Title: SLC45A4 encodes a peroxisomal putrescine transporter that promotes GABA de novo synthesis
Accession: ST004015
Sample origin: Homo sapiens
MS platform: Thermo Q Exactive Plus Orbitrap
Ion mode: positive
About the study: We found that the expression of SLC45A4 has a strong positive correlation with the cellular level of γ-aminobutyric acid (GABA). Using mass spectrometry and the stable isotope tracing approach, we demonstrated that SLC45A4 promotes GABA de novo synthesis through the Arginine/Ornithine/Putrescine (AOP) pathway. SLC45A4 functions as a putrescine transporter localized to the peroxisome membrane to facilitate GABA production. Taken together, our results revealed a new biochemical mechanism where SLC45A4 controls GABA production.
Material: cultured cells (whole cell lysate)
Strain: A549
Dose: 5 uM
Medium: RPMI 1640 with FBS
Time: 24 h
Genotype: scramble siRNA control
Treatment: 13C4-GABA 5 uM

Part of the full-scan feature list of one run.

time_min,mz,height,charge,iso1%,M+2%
0.08,87.092,1.4e6,1,5,-
0.15,265.955,3.1e5,-,-,-
1.18,721.505,5.0e5,-,-,-
1.19,680.479,1.3e6,1,47,13
1.19,708.510,4.6e5,1,48,13
1.20,413.265,1.3e6,1,26,4
1.20,663.452,4.4e5,1,51,13
1.20,436.341,8.1e5,1,27,-
1.22,391.283,6.0e6,1,26,-
1.22,408.308,6.5e5,1,27,-
1.22,444.379,6.4e5,1,24,-
1.23,226.180,1.0e6,1,14,-
1.23,228.195,9.4e5,1,13,-
1.23,244.190,4.6e5,-,-,-
1.23,431.383,5.1e5,1,27,-
1.26,376.258,2.2e6,1,22,2
1.26,393.285,1.6e7,1,23,3
1.26,421.316,3.4e6,1,23,4
1.27,398.241,1.8e6,1,23,-
1.29,830.565,3.4e5,-,-,-
1.30,434.312,1.2e6,-,-,-
1.30,332.330,6.5e5,1,27,-
1.30,832.582,8.0e5,1,52,-
1.31,794.602,1.1e6,1,48,-
1.31,766.571,1.0e6,1,55,-
1.31,792.587,8.7e5,1,48,-
1.31,748.525,8.7e5,1,53,-
1.31,804.550,5.9e5,1,53,-
1.31,435.315,3.0e5,-,-,-
1.32,782.566,7.8e6,1,46,-
1.32,808.582,4.3e6,1,50,-
1.32,784.582,4.3e6,1,47,-
1.32,810.597,3.0e6,1,46,-
1.32,806.567,1.7e6,1,53,-
1.32,304.299,9.5e5,1,22,-
1.32,836.613,9.2e5,1,53,-
1.32,770.602,6.5e5,1,48,-
1.32,742.572,5.6e5,-,-,-
1.32,814.630,5.2e5,1,47,30
1.32,772.618,4.8e5,-,-,-
1.32,741.524,4.5e5,-,-,-
1.32,794.565,4.3e5,1,58,-
1.32,796.580,3.9e5,1,54,-
1.32,536.164,3.3e5,1,51,36
1.32,758.567,1.4e7,1,47,-
1.32,786.598,1.2e7,1,46,-
1.32,724.526,3.8e6,1,48,16
1.32,768.551,3.1e6,1,50,20
1.32,746.567,3.1e6,1,44,18
1.32,746.603,2.2e6,1,45,11
1.32,780.550,1.8e6,1,49,-
1.32,750.541,1.5e6,1,43,-
1.32,772.582,1.4e6,1,45,-
1.32,766.536,1.4e6,1,54,-
1.32,752.556,1.1e6,1,50,17
1.32,834.598,1.1e6,1,51,-
1.32,774.598,9.5e5,1,46,11
1.32,716.557,8.0e5,1,47,-
1.32,742.535,4.7e5,1,52,-
1.32,792.550,3.4e5,1,59,-
1.32,790.534,3.1e5,1,47,-
1.33,760.583,3.6e7,1,45,13
1.33,732.552,2.4e7,1,45,30
1.33,730.537,3.6e6,1,46,-
1.33,744.552,1.8e6,1,50,-
1.33,768.587,1.8e6,1,46,-
1.33,744.588,1.7e6,1,48,-
1.33,755.538,9.4e5,-,-,-
1.33,720.587,8.0e5,1,42,-
1.33,704.521,3.0e6,1,39,-
1.33,756.552,2.0e6,1,49,-
1.33,718.572,1.9e6,1,44,-
1.33,720.551,9.2e5,1,42,14
1.33,740.520,8.3e5,-,-,-
1.33,702.541,5.3e5,1,40,-
1.33,690.541,4.8e5,-,-,-
1.33,752.518,3.3e5,1,50,-
1.33,610.183,3.0e5,1,55,-
1.34,706.537,7.3e6,1,44,10
1.34,700.526,3.5e5,1,43,-
1.35,754.534,2.0e6,-,-,-
1.35,728.519,8.1e5,1,43,-
1.35,690.505,3.3e5,1,41,-
1.35,692.521,3.2e5,1,43,-
1.35,718.536,1.6e6,1,43,-
1.35,678.505,1.1e6,1,41,-
1.35,716.521,6.2e5,1,52,-
1.35,692.557,5.1e5,-,-,-
1.36,818.636,3.8e5,1,53,-
1.37,327.349,3.2e6,2,41,-
1.38,703.573,3.7e6,1,45,17
1.38,701.557,3.3e5,-,-,-
1.40,199.039,7.8e5,1,7,-
1.40,725.555,4.9e5,1,41,16
1.41,222.054,2.3e6,1,9,-
1.41,240.180,3.0e5,-,-,-
1.43,215.125,5.2e5,1,9,-
1.43,206.077,3.1e5,-,-,-
1.44,168.154,5.4e5,2,18,-
1.44,122.081,4.3e5,-,-,-
1.45,185.021,7.9e5,1,8,-
1.45,174.149,5.9e5,-,-,-
1.45,222.004,9.0e6,1,7,-
1.45,262.981,6.2e6,1,7,-
1.45,344.984,1.6e6,1,10,-
1.45,297.990,1.6e6,-,-,-
1.45,115.117,4.3e5,-,-,-
1.46,420.970,1.1e6,1,11,-
1.46,339.017,7.8e5,1,12,-
1.46,379.993,6.4e5,1,12,-
1.46,426.987,4.6e5,1,14,-
1.46,128.953,9.9e5,-,-,-
1.46,187.191,4.8e5,1,13,-
1.47,203.223,2.2e6,-,-,-
1.47,100.112,1.0e6,1,7,-
1.48,217.104,5.4e5,1,10,-
1.48,114.128,5.2e5,-,-,-
1.48,166.667,2.2e6,2,20,-
1.48,502.973,3.8e5,-,-,-
1.49,180.978,5.3e6,-,-,-
1.49,338.967,1.6e6,-,-,-
1.49,98.976,1.0e6,-,-,-
1.49,329.006,3.2e5,-,-,-
1.49,140.002,1.3e7,1,4,1
1.49,146.165,7.4e6,1,8,-
1.49,165.051,5.6e6,1,5,14
1.49,158.012,1.4e6,-,-,-
1.49,198.989,6.6e5,-,-,-
1.49,158.996,6.4e5,-,-,-
1.49,124.024,4.4e5,1,15,-
1.49,322.989,3.0e5,1,18,14
1.50,184.045,1.0e6,-,-,-
1.50,247.003,9.0e5,1,12,15
1.50,173.078,8.1e5,1,7,-
1.51,200.023,9.8e6,-,-,-
1.51,206.027,8.3e5,-,-,-
1.51,260.044,5.4e5,1,11,-
1.51,175.001,4.6e5,-,-,-
1.51,129.139,3.9e5,-,-,-
1.52,166.051,6.4e5,1,11,-
1.52,302.973,4.0e5,-,-,-
1.53,241.049,4.7e6,1,9,-
1.53,201.026,6.6e5,-,-,-
1.54,188.175,3.6e5,1,10,-
1.54,225.071,7.0e5,-,-,-
1.55,218.033,7.2e5,1,8,-
1.60,146.980,5.4e5,-,-,-
1.61,144.982,1.2e6,-,-,-
1.74,111.092,3.4e5,-,-,-
1.77,571.931,6.2e5,1,19,-
1.77,554.904,9.0e5,1,19,4
1.77,537.877,3.2e5,1,20,-
2.03,163.075,6.7e5,1,12,-
2.05,107.967,4.4e5,-,-,-
2.05,184.003,3.5e5,-,-,-
2.05,215.125,3.1e5,-,-,-
2.06,238.201,4.9e5,1,13,-
2.06,228.195,3.5e5,1,14,-
2.06,210.170,3.1e5,-,-,-
2.06,114.091,3.2e6,1,7,-
2.06,406.279,1.9e6,1,22,3
2.06,204.995,1.1e6,1,7,58
2.06,193.143,7.1e5,1,12,-
2.06,360.180,7.1e5,1,22,-
2.06,239.127,6.9e5,1,14,-
2.06,388.211,4.7e5,1,21,-
2.06,322.185,4.0e5,1,14,-
2.06,208.990,4.0e5,-,-,-
2.06,332.148,3.2e5,1,20,-
2.06,431.383,3.0e5,1,26,-
2.07,288.289,3.2e5,1,22,-
2.08,378.248,2.3e6,1,20,3
2.08,361.221,1.5e6,1,20,-
2.08,251.185,6.7e5,1,16,-
2.08,343.153,3.9e5,1,21,-
2.08,294.154,3.9e5,-,-,-
2.08,277.128,5.3e5,1,13,-
2.10,304.299,6.0e5,-,-,-
2.10,753.560,3.3e5,1,40,-
2.11,706.536,6.1e6,1,39,10
2.11,782.567,3.8e6,1,45,-
2.11,730.537,2.3e6,1,46,-
2.11,704.523,2.0e6,1,40,-
2.11,808.582,2.0e6,1,50,-
2.11,496.339,9.5e5,1,27,-
2.11,678.505,8.3e5,1,39,9
2.11,750.541,7.3e5,1,55,-
2.11,716.686,5.1e5,1,54,-
2.11,814.628,4.9e5,1,49,18
2.11,530.287,4.5e5,1,26,-
2.11,716.521,4.4e5,1,54,-
2.11,332.330,4.2e5,1,28,23
2.11,138.091,4.1e5,-,-,-
2.11,792.587,3.7e5,1,76,-
2.11,731.605,3.3e5,-,-,-
2.11,760.583,3.0e7,1,46,14
2.11,327.349,2.5e7,2,45,-
2.11,732.552,1.8e7,1,46,-
2.11,703.573,1.4e7,1,43,14
2.11,758.567,9.1e6,1,47,-
2.11,786.598,8.5e6,1,48,-
2.11,734.566,6.7e6,1,39,11
2.11,788.613,3.8e6,1,45,-
2.11,784.582,2.6e6,1,48,-
2.11,746.567,2.4e6,1,46,18
2.11,746.603,2.3e6,1,47,12
2.11,724.526,2.2e6,1,44,14
2.11,718.572,1.8e6,1,43,-
2.11,810.598,1.7e6,1,51,-
2.11,744.588,1.5e6,1,45,-
2.11,313.333,1.3e6,2,45,-
2.11,701.557,1.2e6,1,36,-
2.11,718.536,1.1e6,1,47,-
2.11,713.711,1.1e6,1,47,13
2.11,768.587,1.1e6,1,48,-
2.11,756.552,1.1e6,1,52,-
2.11,772.582,9.4e5,1,49,-
2.11,625.659,9.1e5,1,49,-
2.11,806.567,7.9e5,1,52,-
2.11,130.159,7.4e5,1,13,-
2.11,344.329,6.9e5,2,47,-
2.11,780.551,6.9e5,1,43,-
2.11,754.534,6.8e5,1,44,-
2.11,794.603,6.2e5,1,48,-
2.11,200.200,6.0e5,1,14,-
2.11,766.571,5.9e5,1,55,-
2.11,770.602,5.5e5,1,49,-
2.11,834.598,5.3e5,1,54,-
2.11,692.557,5.1e5,1,43,13
2.11,772.619,5.0e5,1,46,-
2.11,740.520,4.8e5,1,54,-
2.11,320.341,4.6e5,2,57,-
2.11,811.664,4.2e5,1,44,-
2.11,219.174,4.2e5,1,15,-
2.11,742.572,4.2e5,1,46,-
2.11,902.572,3.5e5,1,57,-
2.11,522.354,3.4e5,1,33,-
2.11,832.583,3.3e5,1,51,-
2.11,627.533,3.2e5,1,53,-
2.11,298.096,3.2e5,-,-,-
2.11,728.519,3.1e5,1,42,-
2.12,768.551,1.7e6,1,51,21
2.12,744.552,1.3e6,1,45,-
2.12,904.588,1.3e6,1,48,24
2.12,720.587,1.0e6,1,40,11
2.12,766.535,8.5e5,1,46,-
2.12,342.354,8.4e5,2,37,-
2.12,774.598,8.4e5,1,53,14
2.12,720.551,8.2e5,1,42,9
2.12,675.542,8.1e5,1,44,15
2.12,123.055,8.0e5,1,8,-
2.12,752.556,7.0e5,-,-,-
2.12,689.558,5.7e5,1,25,-
2.12,748.526,4.7e5,1,42,-
2.12,818.636,3.6e5,1,51,-
2.12,796.617,3.2e5,1,48,22
2.12,195.122,9.8e5,-,-,-
2.12,716.557,5.8e5,-,-,-
2.12,762.529,4.9e5,1,46,27
2.12,790.558,3.9e5,1,55,-
2.12,639.675,3.5e5,-,-,-
2.13,813.682,8.2e5,1,54,-
2.13,836.613,5.2e5,1,49,-
2.13,812.542,3.2e5,1,43,-
2.15,199.039,3.8e5,-,-,-
2.15,79.022,2.6e7,1,2,6
2.26,262.981,6.5e5,-,-,-
2.28,222.005,1.8e6,-,-,-
2.30,180.978,9.4e5,-,-,-
2.31,146.165,9.1e5,-,-,-
2.40,241.049,1.1e6,-,-,-
2.47,170.081,3.4e5,1,9,-
2.50,98.976,4.1e5,-,-,-
2.51,338.967,3.2e5,-,-,-
2.53,200.023,2.0e6,-,-,-
2.65,297.990,5.0e5,-,-,-
2.67,167.048,4.8e5,-,-,-
2.70,136.062,1.4e6,1,6,-
2.90,158.012,8.7e5,-,-,-
3.01,114.066,3.2e5,-,-,-
3.04,184.003,3.2e5,-,-,-
3.09,166.051,3.8e5,-,-,-
3.17,156.984,8.2e5,1,5,34
3.17,198.010,6.3e5,1,7,-
3.23,246.169,6.7e5,1,13,-
3.30,713.065,1.0e6,-,-,-
3.30,711.068,8.9e5,1,10,-
3.30,715.062,8.4e5,1,8,56
3.30,709.071,4.4e5,-,-,-
3.34,151.116,4.4e5,1,9,-
3.34,150.112,6.8e6,1,0,1
3.64,122.081,5.0e5,1,5,-
3.76,141.034,5.6e6,1,5,-
3.76,273.076,4.6e6,1,11,1
3.76,295.057,7.1e5,-,-,-
3.76,318.133,6.4e5,1,13,-
3.76,331.128,3.3e5,-,-,-
3.92,140.002,4.4e6,-,-,-
3.92,166.086,1.3e6,1,11,-
3.92,98.976,3.6e5,-,-,-
3.92,200.996,6.3e5,-,-,-
3.93,232.154,9.4e5,1,12,-
3.93,185.021,3.3e5,-,-,-
3.99,199.001,1.6e6,-,-,-
4.03,200.023,1.7e6,-,-,-
4.03,204.995,4.5e5,-,-,-
4.04,165.051,3.6e6,1,11,15
4.04,199.999,4.3e5,-,-,-
4.06,241.049,9.9e5,-,-,-
4.07,297.990,4.2e5,-,-,-
4.08,118.123,3.9e5,1,9,-
4.11,554.904,3.6e5,1,18,-
4.20,166.667,3.5e5,2,22,-
4.28,86.097,3.7e5,-,-,-
4.29,132.102,2.2e6,-,-,-
4.54,159.659,3.8e5,2,19,-
4.71,406.279,1.1e6,-,-,-
4.76,86.097,7.4e5,-,-,-
4.79,132.102,3.3e6,1,7,-
4.86,220.118,6.6e5,1,11,-
5.00,218.138,5.7e5,1,10,-
5.03,150.058,5.5e5,-,-,-
5.09,158.108,3.4e6,1,6,-
5.14,113.164,7.5e6,1,5,-
5.15,104.107,2.7e6,1,6,-
5.22,224.112,8.8e5,-,-,-
5.25,246.094,3.2e5,1,11,-
5.28,118.086,2.2e6,-,-,-
5.33,130.159,3.8e5,1,9,-
5.43,113.164,1.5e7,1,5,-
5.44,104.107,5.2e6,1,5,-
5.44,112.157,5.2e5,-,-,-
5.44,118.123,4.4e5,1,8,-
5.47,182.081,8.4e5,1,10,-
5.47,168.123,3.0e5,1,8,-
5.50,151.096,6.1e5,-,-,-
5.59,222.054,9.3e5,-,-,-
5.61,158.012,9.2e5,1,5,-
5.61,206.077,3.4e5,-,-,-
5.62,181.028,1.6e7,1,7,1
5.62,165.051,6.6e6,-,-,-
5.62,222.005,1.1e6,1,7,-
5.62,200.996,8.1e5,-,-,-
5.62,140.002,6.2e6,1,4,-
5.62,199.001,2.0e6,-,-,-
5.63,297.990,5.9e5,1,9,-
5.64,137.071,8.3e6,1,7,-
5.64,185.021,3.8e5,1,7,-
5.65,241.049,1.9e6,-,-,-
5.70,118.086,1.3e6,1,7,-
5.74,100.076,5.5e5,-,-,-
5.75,148.004,5.0e5,-,-,-
5.75,128.018,6.2e5,-,-,-
5.75,143.048,5.3e5,-,-,-
5.77,246.021,9.1e5,1,8,-
5.77,204.995,8.9e5,-,-,-
5.77,251.036,5.7e5,-,-,-
5.77,330.009,4.0e5,1,8,12
5.77,126.022,1.3e7,1,2,1
5.79,230.044,3.3e5,1,12,-
5.81,204.123,8.4e5,1,10,-
5.87,98.976,5.2e5,-,-,-
5.88,134.091,4.3e5,-,-,-
5.91,131.118,4.9e5,1,7,-
5.91,167.048,9.9e5,1,7,-
5.91,225.071,6.3e5,-,-,-
5.92,166.051,7.2e5,1,12,10
5.92,124.024,4.8e5,-,-,-
5.94,200.023,3.8e6,-,-,-
5.94,134.091,7.0e5,-,-,-
5.94,199.999,6.5e5,-,-,-
5.95,139.113,3.2e5,-,-,-
5.95,135.097,2.4e6,-,-,-
5.95,133.085,4.8e5,-,-,-
5.96,136.103,4.9e7,1,6,-
5.97,184.045,9.6e5,-,-,-
5.97,135.106,5.5e5,-,-,-
5.97,194.156,4.6e5,1,9,-
5.99,134.091,7.4e5,-,-,-
6.00,223.191,4.6e5,1,10,-
6.00,164.132,6.1e5,-,-,-
6.01,106.086,8.6e5,-,-,-
6.01,116.071,2.3e7,1,6,-
6.01,165.138,1.1e7,1,8,-
6.01,125.115,1.8e6,-,-,-
6.01,123.115,3.4e5,-,-,-
6.03,124.112,3.0e7,-,-,-
6.03,123.105,1.8e6,-,-,-
6.03,78.107,1.3e6,1,7,-
6.04,158.085,6.4e5,1,6,-
6.05,216.116,9.9e5,-,-,-
6.05,261.087,3.7e5,1,12,-
6.06,292.102,1.5e6,1,3,3
6.06,276.125,1.0e6,-,-,-
6.06,122.081,6.3e5,-,-,-
6.06,239.105,5.6e5,1,9,-
6.06,485.229,3.8e5,-,-,-
6.07,277.061,3.1e5,-,-,-
6.09,168.154,3.8e5,-,-,-
6.10,174.059,1.3e6,1,6,8
